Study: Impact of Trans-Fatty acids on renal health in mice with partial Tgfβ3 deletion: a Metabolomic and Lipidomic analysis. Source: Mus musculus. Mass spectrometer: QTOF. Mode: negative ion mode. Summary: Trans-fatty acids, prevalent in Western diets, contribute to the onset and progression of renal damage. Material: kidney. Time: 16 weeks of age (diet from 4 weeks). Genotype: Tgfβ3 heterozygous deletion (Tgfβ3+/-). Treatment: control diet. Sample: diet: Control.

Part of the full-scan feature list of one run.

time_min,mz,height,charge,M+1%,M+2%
0.62,102.949,3.6e4,1,4,-
0.62,114.989,1.3e4,1,14,-
0.62,58.959,1.1e4,-,-,-
0.62,307.856,8.9e3,1,17,8
0.62,304.910,8.8e3,-,-,-
0.62,217.861,7.3e3,-,-,-
0.62,336.860,7.1e3,-,-,-
0.62,173.871,6.4e3,-,-,-
0.62,129.881,4.8e3,-,-,-
0.64,146.939,3.1e4,1,5,-
0.64,190.929,2.5e4,1,6,-
0.64,158.979,1.6e4,1,20,-
0.66,394.891,8.1e3,-,-,-
0.66,326.904,7.0e3,-,-,-
0.66,102.934,6.4e3,-,-,-
0.66,226.966,3.9e3,-,-,-
0.66,189.932,3.8e3,-,-,-
0.66,258.916,3.6e3,-,-,-
0.67,112.986,1.5e5,1,2,-
0.67,264.934,1.4e4,-,-,-
0.67,235.926,9.1e3,-,-,-
0.69,168.028,6.7e4,-,-,-
0.69,88.040,7.7e3,-,-,-
0.71,134.048,2.6e5,-,-,-
0.71,181.072,3.2e4,-,-,-
0.71,145.062,1.9e4,-,-,-
0.71,184.001,1.3e4,-,-,-
0.71,396.127,1.2e4,-,-,-
0.71,154.062,8.0e3,-,-,-
0.71,315.024,7.1e3,-,-,-
0.71,225.986,7.1e3,-,-,-
0.71,180.066,6.7e3,-,-,-
0.71,341.110,6.2e3,-,-,-
0.71,315.081,5.0e3,-,-,-
0.71,100.041,4.3e3,-,-,-
0.72,124.008,6.9e5,1,3,5
0.72,267.074,1.2e5,1,12,2
0.72,146.046,5.6e4,1,6,-
0.72,102.056,3.7e4,1,6,-
0.72,243.063,2.7e4,1,11,-
0.72,132.030,1.5e4,-,-,-
0.72,302.066,1.5e4,-,-,-
0.72,390.955,1.4e4,-,-,-
0.72,282.085,1.3e4,-,-,-
0.72,293.043,1.1e4,-,-,-
0.72,142.998,9.7e3,-,-,-
0.72,179.056,9.4e3,-,-,-
0.72,183.963,9.2e3,-,-,-
0.72,139.984,8.6e3,-,-,-
0.72,330.997,7.1e3,-,-,-
0.72,111.020,7.0e3,-,-,-
0.72,113.025,6.0e3,-,-,-
0.72,325.032,6.0e3,-,-,-
0.72,110.025,5.3e3,-,-,-
0.72,267.945,5.3e3,-,-,-
0.72,356.099,5.2e3,-,-,-
0.72,304.064,5.0e3,-,-,-
0.72,92.026,4.7e3,-,-,-
0.72,414.071,4.1e3,-,-,-
0.74,135.031,4.2e4,1,6,-
0.74,271.004,3.7e4,1,13,9
0.74,214.049,3.5e4,1,7,-
0.74,128.035,3.4e4,1,6,-
0.74,151.026,3.2e4,1,8,-
0.74,360.072,2.7e4,1,15,-
0.74,181.966,2.3e4,-,-,-
0.74,193.036,1.6e4,-,-,-
0.74,92.928,1.5e4,-,-,-
0.74,286.978,1.3e4,1,11,-
0.74,377.086,1.0e4,-,-,-
0.74,108.020,9.8e3,-,-,-
0.74,94.925,8.9e3,-,-,-
0.74,140.012,7.4e3,-,-,-
0.74,195.051,6.9e3,-,-,-
0.74,382.109,6.1e3,-,-,-
0.74,167.021,5.7e3,-,-,-
0.74,340.034,4.6e3,-,-,-
0.74,115.004,3.9e3,-,-,-
0.74,379.085,3.6e3,-,-,-
0.74,106.981,3.6e3,-,-,-
0.74,383.111,3.5e3,-,-,-
0.76,160.843,8.0e5,-,-,-
0.76,162.840,7.2e5,-,-,-
0.76,197.809,5.2e5,-,-,-
0.76,195.812,4.0e5,-,-,-
0.76,199.806,2.4e5,-,-,-
0.76,164.836,2.3e5,-,-,-
0.76,201.802,4.7e4,-,-,-
0.76,158.847,3.9e4,-,-,-
0.76,381.111,3.5e4,-,-,-
0.76,337.045,2.3e4,1,12,-
0.76,193.816,2.1e4,-,-,-
0.76,166.833,2.1e4,-,-,-
0.76,161.842,1.7e4,-,-,-
0.76,163.840,1.6e4,-,-,-
0.76,218.104,1.4e4,1,12,-
0.76,198.808,9.7e3,-,-,-
0.76,196.811,8.1e3,-,-,-
0.76,420.035,5.3e3,-,-,-
0.76,165.837,5.2e3,-,-,-
0.76,200.805,5.2e3,-,-,-
0.76,245.043,4.7e3,-,-,-
0.76,203.799,3.6e3,-,-,-
0.77,242.081,2.1e5,1,8,1
0.77,125.873,2.0e5,-,-,-
0.77,273.039,1.4e5,1,7,-
0.77,127.870,1.3e5,-,-,-
0.77,185.022,3.9e4,1,5,-
0.77,110.985,2.4e4,-,-,-
0.77,129.867,2.1e4,-,-,-
0.77,185.875,2.1e4,1,19,65
0.77,292.073,1.8e4,1,13,36
0.77,168.043,1.7e4,1,6,-
0.77,123.878,1.2e4,-,-,-
0.77,141.868,1.2e4,-,-,-
0.77,152.996,1.2e4,-,-,-
0.77,143.865,8.3e3,-,-,-
0.77,78.959,8.0e3,-,-,-
0.77,179.842,7.4e3,-,-,-
0.77,177.845,6.6e3,-,-,-
0.77,184.879,6.1e3,-,-,-
0.77,241.012,5.6e3,-,-,-
0.77,159.843,4.6e3,-,-,-
0.77,171.006,4.4e3,-,-,-
0.77,149.898,4.1e3,-,-,-
0.77,530.141,4.1e3,-,-,-
0.77,442.125,4.1e3,-,-,-
0.77,200.881,4.0e3,-,-,-
0.79,89.025,2.2e4,-,-,-
0.79,955.972,1.9e4,1,22,38
0.79,346.128,1.2e4,1,15,-
0.79,157.845,6.4e3,-,-,-
0.79,233.862,5.4e3,-,-,-
0.79,219.845,5.0e3,-,-,-
0.79,146.983,3.5e3,-,-,-
0.79,288.877,3.5e3,-,-,-
0.81,187.042,2.2e4,-,-,-
0.81,115.021,1.1e4,-,-,-
0.81,178.920,9.0e3,-,-,-
0.81,186.046,5.8e3,-,-,-
0.81,660.168,4.3e3,1,40,-
0.81,91.912,4.2e3,-,-,-
0.81,180.918,4.0e3,-,-,-
0.81,363.925,3.6e3,1,39,68
0.82,302.101,3.4e4,1,10,3
0.82,121.029,6.0e3,1,11,-
0.82,128.877,4.7e3,-,-,-
0.82,122.876,4.7e3,-,-,-
0.84,126.880,6.8e3,-,-,-
0.86,213.055,8.9e3,-,-,-
0.86,409.109,5.5e3,1,26,-
0.86,255.093,4.4e3,-,-,-
0.86,328.957,4.2e3,1,24,42
0.87,514.285,3.1e4,1,27,9
0.87,343.073,5.6e3,1,24,-
0.87,317.082,4.2e3,-,-,-
0.87,93.035,3.8e3,-,-,-
0.89,493.244,4.2e3,1,32,-
0.91,126.996,5.5e4,1,6,32
0.91,112.986,1.1e4,-,-,-
0.91,288.971,5.0e3,-,-,-
0.91,92.920,3.9e3,-,-,-
0.91,251.096,3.6e3,-,-,-
0.92,262.971,5.6e3,-,-,-
0.92,136.910,4.3e3,-,-,-
0.97,92.994,5.9e3,-,-,-
1.02,558.119,3.8e3,1,36,-
1.04,267.114,4.3e3,-,-,-
1.06,521.276,4.3e3,1,31,-
1.16,585.286,2.3e4,1,38,9
1.16,289.087,7.0e3,1,22,-
1.21,311.223,3.8e3,1,21,-
1.27,511.249,1.2e4,1,35,8
1.37,417.229,4.5e3,1,29,-
1.41,265.149,1.1e5,1,14,4
1.41,96.961,1.9e4,-,-,-
1.41,585.287,1.1e4,1,38,9
1.49,297.153,2.1e4,1,21,5
1.54,567.275,9.5e3,1,37,11
1.54,613.282,9.2e3,1,44,-
1.57,265.158,9.4e4,1,13,-
1.57,309.175,4.6e4,1,15,-
1.57,657.344,3.3e4,1,41,10
1.57,181.064,4.4e3,-,-,-
1.61,613.316,3.1e4,1,39,9
1.61,603.252,5.0e3,1,43,39
1.61,511.250,4.7e3,1,39,-
1.62,666.060,9.3e3,1,49,19
1.62,748.176,3.7e3,1,40,40
1.64,703.252,6.5e3,1,49,14
1.64,729.251,6.2e3,1,43,17
1.64,295.228,5.4e3,1,23,-
1.66,613.284,6.3e4,1,37,9
1.66,758.208,5.3e3,-,-,-
1.67,353.201,2.7e4,1,19,7
1.71,397.227,1.6e4,1,17,5
1.74,441.253,6.6e3,1,28,9
1.76,311.169,9.6e4,1,18,5
1.81,297.244,5.6e3,1,20,-
1.81,989.468,3.9e3,1,57,26
